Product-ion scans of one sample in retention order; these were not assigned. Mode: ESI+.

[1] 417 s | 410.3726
(109.0999,612)
(135.1150,469)
(167.1757,418)
(175.1371,510)
(182.1951,673)
(203.0907,541)
(249.1464,398)
(249.1809,510)
(255.1034,490)
(268.1165,408)
(278.9572,408)
(280.9065,571)
(290.1923,1000)
(290.2973,521)
(291.1753,684)
(296.9815,388)
(306.9972,469)
(324.9235,531)
(327.2428,439)
(338.3424,469)
(344.9555,531)
(348.3294,633)
(351.9326,408)
(358.3017,459)
(363.3131,418)
(392.3539,531)
(408.2405,510)
(410.3711,775)

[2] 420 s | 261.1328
(92.0149,26)
(107.9669,163)
(183.0577,147)
(184.0975,253)
(197.0030,189)
(200.8820,189)
(202.1344,211)
(205.1303,168)
(215.0545,147)
(232.2096,111)
(259.0564,211)
(261.1331,1000)

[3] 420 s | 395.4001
(91.0505,377)
(101.0711,753)
(120.9935,855)
(137.1309,783)
(182.1550,522)
(185.1700,928)
(192.9664,710)
(208.2086,681)
(220.2136,638)
(224.0718,493)
(278.2174,406)
(281.1467,753)
(281.1734,536)
(297.3347,275)
(300.1974,710)
(311.1674,623)
(312.2766,522)
(314.1591,493)
(336.8506,261)
(338.3337,580)
(345.9461,551)
(348.2649,667)
(349.2302,623)
(354.8668,522)
(362.3363,652)
(393.3394,696)
(393.3710,290)
(395.4017,1000)

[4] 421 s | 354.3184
(98.0910,272)
(98.1048,278)
(101.0590,355)
(111.0648,343)
(115.0880,325)
(117.0716,237)
(131.0891,302)
(169.1919,237)
(197.1814,320)
(198.1262,308)
(198.1905,266)
(204.1006,290)
(213.1952,343)
(221.1496,373)
(227.2103,231)
(238.2100,325)
(249.0239,237)
(263.0328,373)
(285.1408,237)
(309.2901,278)
(313.2933,325)
(317.2073,231)
(331.2976,870)
(332.3012,373)
(333.3080,426)
(337.3211,325)
(352.3615,272)
(354.3189,1000)

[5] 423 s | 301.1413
(76.0452,91)
(103.0353,91)
(105.0266,546)
(123.1152,800)
(175.1448,818)
(178.0883,782)
(185.0751,964)
(187.9832,709)
(241.0259,800)
(245.1300,927)
(246.1458,364)
(255.2493,764)
(258.2502,927)
(264.2013,237)
(267.2348,237)
(277.2661,437)
(283.1735,1000)
(299.1885,400)

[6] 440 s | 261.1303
(81.0294,18)
(143.9968,165)
(170.0699,193)
(193.1569,186)
(199.1940,137)
(204.0354,140)
(232.1095,218)
(243.1172,147)
(259.1121,203)
(261.1313,1000)

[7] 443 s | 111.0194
(92.9497,949)
(98.9613,1000)
(99.1196,85)
(100.0103,610)
(102.1170,780)
(109.0168,898)

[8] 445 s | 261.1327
(101.0570,212)
(158.0093,182)
(174.0100,190)
(177.0497,212)
(184.1027,255)
(186.1125,307)
(206.1193,22)
(215.0046,177)
(239.9345,277)
(246.9106,134)
(261.1328,1000)

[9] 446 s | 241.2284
(85.0973,379)
(97.0993,457)
(100.1220,371)
(105.0330,362)
(127.1463,354)
(129.1055,561)
(170.9294,509)
(171.9134,78)
(172.0933,284)
(184.8916,293)
(194.2031,328)
(198.2189,371)
(209.8444,396)
(224.1047,474)
(225.1506,396)
(226.1123,466)
(241.2262,1000)

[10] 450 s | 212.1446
(96.9230,521)
(105.0370,286)
(130.0831,227)
(136.9098,42)
(145.0390,403)
(150.0475,420)
(166.1210,555)
(170.0985,420)
(179.1913,420)
(193.9786,294)
(194.0063,67)
(195.1295,454)
(212.1475,1000)

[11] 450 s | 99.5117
(88.0029,1000)
(95.8921,509)
(97.0070,962)

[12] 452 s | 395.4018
(109.1021,340)
(111.1153,333)
(164.1156,333)
(182.2007,283)
(186.1373,283)
(188.0000,214)
(218.9205,308)
(252.0265,214)
(253.1988,31)
(257.0923,321)
(270.0798,251)
(284.1753,289)
(303.2816,271)
(308.2391,176)
(322.3131,201)
(325.3255,264)
(333.3170,321)
(335.1744,195)
(349.2899,57)
(349.8549,333)
(350.3328,296)
(357.2831,271)
(362.3177,214)
(379.3230,189)
(393.2230,296)
(393.3756,421)
(393.8288,113)
(395.4045,1000)

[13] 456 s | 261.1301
(175.1108,200)
(175.1292,71)
(176.0829,233)
(185.1023,171)
(189.1109,186)
(189.9073,24)
(199.0424,248)
(203.0908,171)
(220.2106,138)
(237.0669,181)
(259.1170,157)
(261.1308,1000)

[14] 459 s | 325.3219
(82.0705,297)
(97.1008,383)
(115.0707,406)
(117.0907,477)
(141.1618,438)
(212.0959,555)
(261.2425,258)
(267.2754,305)
(279.1491,305)
(281.2891,273)
(282.2135,289)
(284.2043,242)
(285.2814,1000)
(286.2828,227)
(303.2596,86)
(303.2873,227)
(306.1783,258)
(309.2859,266)
(310.3077,438)
(323.2548,406)
(323.3015,258)
(325.3192,812)

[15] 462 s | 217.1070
(80.9472,218)
(123.0779,359)
(140.9499,186)
(217.1052,1000)

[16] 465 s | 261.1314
(114.9515,177)
(160.0904,159)
(198.1009,22)
(219.0759,185)
(232.1335,246)
(242.8319,22)
(245.7529,142)
(261.1346,1000)

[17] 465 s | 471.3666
(107.9812,165)
(116.0498,365)
(131.0712,522)
(133.0842,557)
(184.8939,478)
(210.0974,469)
(224.0833,417)
(232.9552,348)
(241.1525,348)
(251.0440,530)
(267.2023,417)
(274.0016,287)
(284.8286,217)
(287.1801,861)
(308.8391,496)
(341.2101,235)
(350.8366,356)
(359.0131,443)
(363.1689,330)
(401.3044,296)
(419.2317,400)
(425.2658,226)
(429.1615,287)
(431.3678,70)
(468.3719,391)
(469.2888,296)
(469.3774,1000)
(471.3664,870)

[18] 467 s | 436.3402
(129.1256,282)
(153.0186,226)
(158.9631,190)
(187.1475,187)
(188.9988,262)
(191.0270,214)
(192.0753,333)
(195.1321,214)
(196.0747,214)
(201.0192,187)
(228.1735,194)
(229.0763,218)
(258.1067,250)
(291.1279,218)
(295.1548,286)
(296.1237,234)
(322.3163,206)
(331.1798,274)
(332.1960,182)
(341.2765,182)
(360.3214,317)
(368.1992,214)
(372.2273,206)
(406.3241,464)
(407.3288,437)
(410.3725,246)
(419.3786,214)
(436.3412,1000)

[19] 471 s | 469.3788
(124.0414,613)
(136.0713,342)
(137.0773,396)
(151.1504,342)
(178.1257,441)
(188.1062,496)
(193.0520,658)
(268.1102,297)
(287.1751,811)
(288.1707,387)
(291.0534,297)
(346.2309,396)
(360.4126,45)
(378.3863,378)
(379.7604,135)
(410.2157,261)
(420.9846,423)
(422.3645,225)
(429.0880,541)
(429.6895,414)
(431.1001,126)
(431.8104,306)
(451.3408,406)
(467.2975,180)
(467.4179,514)
(467.4480,297)
(469.3740,1000)

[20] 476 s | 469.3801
(127.1455,239)
(136.0762,223)
(155.0548,245)
(172.0988,337)
(175.1166,239)
(200.1863,321)
(219.1769,239)
(221.1416,277)
(230.8971,359)
(257.1246,299)
(271.2059,261)
(275.0271,359)
(287.1764,250)
(288.1781,402)
(301.8124,299)
(333.1543,228)
(341.2004,288)
(345.2484,288)
(360.2323,245)
(368.0133,266)
(377.9657,212)
(385.0722,277)
(386.3217,288)
(388.7875,245)
(394.0505,217)
(431.3777,250)
(467.3244,207)
(469.3807,1000)

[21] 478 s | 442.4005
(102.0650,580)
(109.1021,506)
(124.0724,753)
(157.0713,568)
(173.1040,469)
(183.0497,876)
(262.9139,568)
(275.8712,407)
(278.7019,1000)
(283.2910,901)
(299.0205,395)
(301.1433,667)
(320.0611,667)
(332.3376,395)
(333.3169,667)
(347.7791,420)
(350.3395,778)
(356.9260,407)
(361.8787,444)
(377.3351,519)
(379.3848,407)
(380.2799,420)
(381.1760,457)
(387.1146,605)
(401.2374,568)
(421.2213,407)
(423.0759,494)
(440.3882,395)

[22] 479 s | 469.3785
(90.9766,284)
(107.9918,369)
(136.0690,354)
(138.1759,213)
(155.0569,305)
(177.1135,354)
(220.1842,326)
(248.1591,234)
(252.2663,312)
(263.9918,553)
(265.9886,199)
(287.1761,184)
(289.1537,305)
(304.8311,248)
(307.0742,262)
(352.2575,475)
(379.3770,206)
(382.3064,340)
(419.4156,248)
(422.4177,262)
(424.3445,312)
(428.1907,326)
(442.8449,220)
(447.1353,199)
(451.3747,362)
(467.1816,326)
(467.3406,213)
(469.3805,1000)

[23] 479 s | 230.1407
(100.8733,31)
(148.0402,356)
(166.1133,231)
(187.9754,419)
(189.1411,225)
(213.1084,269)
(230.1425,1000)

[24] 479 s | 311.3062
(79.8916,32)
(99.0802,255)
(110.1074,312)
(111.1195,89)
(123.1176,357)
(155.0817,210)
(171.1997,32)
(179.8387,32)
(189.0017,223)
(195.1739,318)
(202.0807,32)
(210.1929,318)
(213.1897,338)
(223.0106,96)
(239.2086,89)
(255.1290,146)
(268.2926,236)
(270.1684,299)
(272.1589,248)
(295.3054,369)
(305.0534,217)
(309.2894,261)
(311.3051,1000)

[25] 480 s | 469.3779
(97.0971,248)
(128.9492,203)
(135.1148,353)
(222.2121,216)
(252.8692,307)
(287.1719,196)
(294.0862,170)
(336.6931,261)
(337.7518,144)
(353.3434,340)
(363.7789,268)
(364.3897,229)
(366.4420,222)
(368.6870,196)
(380.3410,229)
(383.8386,314)
(387.3523,144)
(392.2826,235)
(408.7785,248)
(422.3391,268)
(448.0933,405)
(451.4454,118)
(463.2482,222)
(463.8218,274)
(466.2613,98)
(466.4975,235)
(467.4169,235)
(469.3781,1000)

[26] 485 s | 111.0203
(74.9364,288)
(88.0050,366)
(91.0070,372)
(99.9948,209)
(100.0118,649)
(106.0175,586)
(107.0168,345)
(109.0207,1000)

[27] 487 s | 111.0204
(88.0029,510)
(88.9998,500)
(97.0093,843)
(100.0105,1000)
(101.0150,402)
(101.1089,108)
(108.8839,226)
(111.0187,529)

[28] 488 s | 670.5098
(99.1139,386)
(111.0798,386)
(133.0854,1000)
(140.0708,324)
(141.1648,333)
(145.1277,579)
(155.1784,342)
(180.0895,561)
(183.2139,333)
(267.1119,377)
(269.0977,491)
(282.8196,474)
(353.8117,316)
(379.2960,377)
(389.7833,667)
(397.3086,351)
(406.3233,386)
(413.2619,316)
(457.6906,579)
(486.2375,351)
(491.3583,342)
(542.2675,509)
(573.4972,360)
(625.4990,412)
(632.8348,324)
(644.5772,474)
(667.3531,448)
(667.5688,324)

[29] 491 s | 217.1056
(114.0541,408)
(118.8816,173)
(130.9760,51)
(133.9807,337)
(141.1082,459)
(158.0823,418)
(169.9484,367)
(201.1438,469)
(207.0716,133)
(212.0941,459)
(217.1056,1000)

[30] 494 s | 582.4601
(123.0911,629)
(133.0868,649)
(135.1036,536)
(158.0146,454)
(177.1136,639)
(183.2112,948)
(197.0645,443)
(205.1105,402)
(217.1209,701)
(221.1471,381)
(268.1494,423)
(285.2790,402)
(328.2151,526)
(388.8535,454)
(422.3688,412)
(427.2616,557)
(455.1801,412)
(470.3954,587)
(474.7540,412)
(495.1689,701)
(513.0911,412)
(536.7258,412)
(537.4286,474)
(565.4573,763)
(566.4899,464)
(572.3882,577)
(580.4982,546)
(582.4667,1000)

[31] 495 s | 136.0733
(96.0072,242)
(109.0751,188)
(121.0876,394)
(130.0491,30)
(136.0740,1000)

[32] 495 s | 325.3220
(90.9747,484)
(114.0731,271)
(122.8905,41)
(126.0870,336)
(133.0822,328)
(185.0295,213)
(189.0291,721)
(191.0078,41)
(215.1946,221)
(261.8866,328)
(265.2499,369)
(267.2711,533)
(269.1400,467)
(279.9014,287)
(283.9775,402)
(284.9063,517)
(286.2873,451)
(303.2920,320)
(309.3046,271)
(312.9236,287)
(323.2668,344)
(323.3132,287)
(325.3219,1000)

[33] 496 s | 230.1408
(87.0414,236)
(96.9602,176)
(169.0216,236)
(184.8889,181)
(189.1166,297)
(190.1268,143)
(230.1379,1000)

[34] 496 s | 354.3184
(85.1028,112)
(111.1258,122)
(113.0790,246)
(115.0648,126)
(117.0761,190)
(121.0679,128)
(127.0937,194)
(131.0920,136)
(141.1104,126)
(147.0808,229)
(158.9658,118)
(175.1294,112)
(191.1068,107)
(257.2198,136)
(289.9625,114)
(295.2827,141)
(297.2939,116)
(311.3185,141)
(313.2939,196)
(325.3255,112)
(331.3038,1000)
(332.3053,289)
(333.2997,293)
(336.3268,107)
(337.2831,196)
(349.3074,167)
(351.3179,112)
(354.3210,599)

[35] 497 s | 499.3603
(138.0054,105)
(154.1497,13)
(162.9105,65)
(167.9300,155)
(202.8559,78)
(204.0868,115)
(218.9234,150)
(219.1765,93)
(221.0377,93)
(224.1077,160)
(226.9519,128)
(245.1772,68)
(284.8158,103)
(300.3354,75)
(307.8483,118)
(321.2788,108)
(323.0846,115)
(333.0013,110)
(342.3098,93)
(361.2475,70)
(362.2496,103)
(400.3221,133)
(419.2285,78)
(441.2024,63)
(451.3833,110)
(456.7170,80)
(481.3615,85)
(499.3600,1000)

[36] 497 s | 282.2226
(98.1089,213)
(140.0426,52)
(150.0233,123)
(184.2299,97)
(197.0785,445)
(219.1147,219)
(224.1196,258)
(225.0343,245)
(239.1934,400)
(241.0326,239)
(282.2256,1000)

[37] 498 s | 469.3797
(109.1001,304)
(131.0829,222)
(166.0929,335)
(204.1465,323)
(217.1239,316)
(232.2068,354)
(232.9891,354)
(239.0674,430)
(239.3011,323)
(241.1037,266)
(272.1165,222)
(287.1830,316)
(294.2030,240)
(311.0906,374)
(337.1357,215)
(341.1742,222)
(348.9148,367)
(351.3367,323)
(352.8961,266)
(353.3108,323)
(354.2831,291)
(361.2060,228)
(383.2908,354)
(423.3666,348)
(466.4946,228)
(467.3722,576)
(467.4957,297)
(469.3789,1000)

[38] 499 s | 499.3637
(107.9691,360)
(123.1155,367)
(138.0102,230)
(169.1949,417)
(203.0685,295)
(226.9562,317)
(240.1107,381)
(268.1691,626)
(300.9837,237)
(301.9951,432)
(310.8382,295)
(324.7988,273)
(348.7812,259)
(366.0703,288)
(383.3960,360)
(385.2279,180)
(387.1932,216)
(388.3325,669)
(427.3358,158)
(436.6831,180)
(441.2861,295)
(446.7155,252)
(451.3775,273)
(455.3077,266)
(457.0487,324)
(460.8949,237)
(497.7962,166)
(499.3687,1000)

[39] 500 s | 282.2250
(82.9432,229)
(165.0747,182)
(170.9893,95)
(185.0458,186)
(185.0891,22)
(188.1146,151)
(204.0840,238)
(210.1412,247)
(211.1338,212)
(211.1800,294)
(222.1892,190)
(223.0970,65)
(223.2039,182)
(233.8974,186)
(239.1566,139)
(240.2771,39)
(261.9029,151)
(265.3019,65)
(282.2232,1000)

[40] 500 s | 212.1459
(155.1017,273)
(169.0992,318)
(170.1868,245)
(170.9477,609)
(193.1573,400)
(212.1464,1000)

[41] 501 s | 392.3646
(97.1013,409)
(98.0578,371)
(126.1318,447)
(149.0256,439)
(151.9877,280)
(152.0392,242)
(154.1573,280)
(167.0604,402)
(189.0101,508)
(192.0371,333)
(196.1559,667)
(224.0781,273)
(240.1724,492)
(293.1912,318)
(310.8488,318)
(311.3047,295)
(324.7845,288)
(345.9688,356)
(350.3781,265)
(352.6573,318)
(354.2908,227)
(363.3177,311)
(367.2010,235)
(375.3300,273)
(377.3240,227)
(378.3326,235)
(390.3254,371)
(392.3670,1000)

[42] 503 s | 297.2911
(97.0993,228)
(124.0459,232)
(149.1308,263)
(182.9825,127)
(210.2217,136)
(237.0947,197)
(237.2570,228)
(256.9137,202)
(257.2484,219)
(267.0565,259)
(286.2839,228)
(295.2746,171)
(297.2916,1000)

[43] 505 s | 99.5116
(77.5331,43)
(88.9998,379)
(99.5129,1000)

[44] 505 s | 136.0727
(93.0706,121)
(117.9613,54)
(118.9615,119)
(136.0727,1000)

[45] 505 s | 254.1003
(85.0953,179)
(87.0404,201)
(112.0497,223)
(125.1286,201)
(137.0957,162)
(149.0650,153)
(156.9912,205)
(157.0236,210)
(169.0910,183)
(169.1375,148)
(170.0982,240)
(172.0967,1000)
(172.1320,310)
(173.1002,179)
(174.1044,275)
(181.0990,280)
(182.0535,162)
(196.1079,170)
(214.1222,170)
(235.0963,22)
(237.1218,179)
(239.1467,148)
(239.1867,262)
(254.1020,878)

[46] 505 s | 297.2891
(83.0825,385)
(96.9228,531)
(125.1353,477)
(177.1105,331)
(184.1728,331)
(185.1562,485)
(195.1291,200)
(200.1799,269)
(213.1283,469)
(215.1475,254)
(225.8009,292)
(227.0903,200)
(227.1293,500)
(227.2162,408)
(230.0873,77)
(239.0791,177)
(239.1990,315)
(252.8820,338)
(253.1476,500)
(254.2782,200)
(257.1299,438)
(257.2479,323)
(263.1520,238)
(268.1130,338)
(279.2327,315)
(280.1537,185)
(295.1715,338)
(297.2905,1000)

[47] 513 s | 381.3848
(96.9210,267)
(98.1010,250)
(125.1333,314)
(180.1747,308)
(196.1834,401)
(210.1842,227)
(212.1951,285)
(228.0655,256)
(239.0795,244)
(240.2275,262)
(242.8415,233)
(244.0234,244)
(245.2206,215)
(248.8391,297)
(255.9808,238)
(260.0141,209)
(270.2598,279)
(280.2640,244)
(303.2364,308)
(315.1572,215)
(321.3321,314)
(336.3692,419)
(338.3462,1000)
(364.3221,233)
(379.1872,291)
(379.3227,238)
(379.3719,343)
(381.3864,471)

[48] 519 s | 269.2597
(98.9812,216)
(101.0591,204)
(115.9601,258)
(148.1031,389)
(153.0777,425)
(155.0506,383)
(173.1014,305)
(175.2109,30)
(186.1127,335)
(190.0061,198)
(192.1635,287)
(213.1316,156)
(225.1355,263)
(252.1368,198)
(253.0880,329)
(269.2611,1000)

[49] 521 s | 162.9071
(95.0220,624)
(120.0811,650)
(121.0700,597)
(128.9608,792)
(140.9710,805)
(147.0862,611)
(162.9076,1000)

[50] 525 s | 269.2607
(132.9913,362)
(134.9958,258)
(144.0766,186)
(148.0799,240)
(152.0473,231)
(167.9232,23)
(184.2121,213)
(186.1167,154)
(200.8516,59)
(208.0924,68)
(211.0396,226)
(211.1205,204)
(223.1204,240)
(226.1494,217)
(253.1940,145)
(255.1243,167)
(269.2603,1000)

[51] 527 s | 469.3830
(85.1012,139)
(111.1157,341)
(139.1503,155)
(155.0525,142)
(171.1639,177)
(173.0366,199)
(184.8922,145)
(198.0656,142)
(200.8594,132)
(206.0947,120)
(216.9253,177)
(245.8508,123)
(268.0330,180)
(281.1111,123)
(282.8404,164)
(287.1786,170)
(299.1625,211)
(324.3625,158)
(353.8052,126)
(362.3414,145)
(384.7841,151)
(385.2015,161)
(410.2372,117)
(425.2188,129)
(429.2213,145)
(467.3160,145)
(467.4119,120)
(469.3879,1000)

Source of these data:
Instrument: maXis
Run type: blank
Method: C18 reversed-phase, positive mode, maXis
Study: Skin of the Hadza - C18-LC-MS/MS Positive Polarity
